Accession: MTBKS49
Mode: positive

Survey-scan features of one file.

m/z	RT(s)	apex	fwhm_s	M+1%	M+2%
532.052	253	6.6e1	3	-	-
971.230	253	6.4e1	5	-	-
381.056	253	6.2e1	3	-	-
703.074	253	6.2e1	5	-	-
811.147	253	5.7e1	4	-	-
384.007	253	4.8e1	5	-	-
231.054	253	4.8e1	4	-	-
1080.190	254	7.6e1	3	-	-
686.303	254	6.3e1	3	-	-
650.093	254	5.2e1	5	-	-
542.221	254	5.1e1	4	-	-
596.428	254	1.1e2	5	-	-
695.103	254	8.1e1	7	-	-
542.214	254	5.8e1	5	-	-
548.051	255	2.0e2	3	-	-
1189.339	255	1.5e2	5	53	-
1097.194	255	1.5e2	3	-	-
303.052	255	1.5e2	3	-	-
710.136	255	1.0e2	3	-	-
589.083	255	1.0e2	3	-	-
953.146	255	9.4e1	3	-	-
695.115	255	6.6e1	4	-	-
1870.458	255	8.7e1	3	-	-
484.250	255	7.3e1	5	-	-
1035.206	255	6.1e1	4	-	-
1241.328	256	1.0e2	2	-	-
716.309	256	6.9e1	4	-	-
948.158	256	5.5e1	6	62	-
1133.210	256	5.2e1	3	-	-
1110.209	256	4.9e1	3	-	-
1899.446	256	1.7e2	2	91	91
638.131	256	1.6e2	3	66	-
1274.303	256	1.1e2	3	-	-
1065.214	256	9.7e1	3	-	-
1127.205	256	6.0e1	3	-	-
753.062	256	5.7e1	3	-	-
1303.289	257	2.0e2	2	65	-
978.166	257	1.7e2	3	57	-
1143.227	257	1.7e2	2	61	59
1930.469	257	1.6e2	4	104	-
317.069	257	1.5e2	4	-	-
652.134	257	1.2e2	3	70	-
560.074	257	1.0e2	3	-	-
1287.308	257	8.2e1	3	-	-
674.100	257	7.3e1	4	-	-
738.449	257	7.3e1	2	-	-
562.064	257	6.3e1	3	-	-
665.137	257	6.3e1	2	-	-
683.097	257	5.9e1	3	-	-
1113.209	257	5.1e1	5	-	-
535.045	257	5.1e1	3	-	-
751.056	257	4.6e1	4	-	-
443.301	257	1.9e2	3	-	-
519.047	257	1.9e2	3	24	47
678.094	257	1.9e2	4	52	-
681.101	257	1.1e2	3	-	-
750.067	257	4.9e1	3	-	-
527.172	258	1.4e2	3	-	-
149.933	258	5.1e1	9	-	-
484.244	258	6.7e1	7	-	-
717.071	258	6.4e1	7	-	-
1257.338	258	4.5e1	4	-	-
617.169	259	1.3e2	5	39	-
1289.264	259	9.9e1	3	-	-
646.130	259	9.8e1	4	-	-
969.159	259	4.7e1	4	-	-
543.261	259	2.3e2	3	-	-
1276.254	259	2.1e2	4	-	-
289.065	259	1.9e2	3	-	-
542.255	259	1.9e2	4	-	-
706.092	259	1.6e2	3	47	-
592.255	259	1.6e2	3	-	-
950.132	259	1.4e2	3	71	-
671.083	259	1.2e2	5	-	-
956.137	259	1.1e2	4	59	-
1270.249	259	1.0e2	2	-	-
379.033	259	9.3e1	4	-	-
560.266	259	8.9e1	2	-	-
660.091	259	8.2e1	4	54	49
385.024	259	7.6e1	2	-	-
1272.256	259	7.5e1	2	80	-
558.254	259	6.9e1	3	-	-
739.054	259	6.8e1	4	-	-
719.067	259	5.9e1	7	-	-
558.986	259	4.6e1	3	-	-
502.024	260	1.7e2	3	39	-
384.013	260	1.3e2	5	-	-
547.267	260	1.1e2	4	-	-
1259.274	260	7.2e1	3	-	-
784.141	260	6.5e1	3	-	-
737.052	260	5.7e1	2	57	-
1071.199	260	5.7e1	3	-	-
1405.138	260	5.3e1	4	-	-
530.251	260	8.3e1	3	38	-
427.041	260	4.7e1	3	-	-
513.247	261	1.9e2	5	-	-
562.249	261	8.2e1	3	-	-
460.023	261	6.0e1	5	-	-
182.964	261	4.8e1	7	-	-
771.246	262	2.0e2	3	48	-
